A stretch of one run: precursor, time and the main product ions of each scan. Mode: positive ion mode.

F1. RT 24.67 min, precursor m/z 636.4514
81.0727 145
119.0850 327
123.1203 144
145.1006 132
157.1030 210
159.1165 274
161.1308 210
199.1450 160
245.1524 195
255.2115 646
256.2188 206
283.2066 384
301.2169 999
302.2197 271

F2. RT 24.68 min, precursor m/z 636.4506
81.0706 157
105.0681 267
119.0841 262
123.1167 138
145.0993 238
159.1150 146
163.1489 201
245.1566 131
255.2097 999
256.2134 237
283.2069 409
301.2132 814
302.2245 251
319.2248 216

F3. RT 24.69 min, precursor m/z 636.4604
81.0703 148
119.0837 168
157.1016 122
159.1152 211
161.1338 148
163.1496 131
255.2107 552
256.2154 120
265.1937 126
273.2219 114
283.2040 362
301.2161 999
302.2193 164
320.2227 122

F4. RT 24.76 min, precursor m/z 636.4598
109.0984 141
119.0862 465
145.1007 190
157.1008 283
159.1178 367
163.1480 122
197.1163 113
227.1406 129
245.1521 241
255.2079 541
283.2042 375
301.2150 999
302.2175 256
319.2265 194

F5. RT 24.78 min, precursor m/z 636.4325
105.0723 133
119.0839 348
145.1028 239
157.0983 238
159.1171 202
199.1469 178
245.1467 254
255.2074 535
265.1956 137
283.2055 272
284.2087 116
301.2172 999
302.2203 206
319.2255 450

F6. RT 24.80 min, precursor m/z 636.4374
119.0873 302
123.1177 163
145.0986 119
157.0998 243
159.1171 431
201.1574 141
233.1500 120
245.1573 264
255.2095 492
256.2137 116
283.2016 302
301.2159 999
302.2207 152
319.2295 247

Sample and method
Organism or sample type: Eremophila miniata
Acquired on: micrOTOF-Q II
This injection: setting: eremean; material: leaf extract; phylogenetic clade: h10
Dataset: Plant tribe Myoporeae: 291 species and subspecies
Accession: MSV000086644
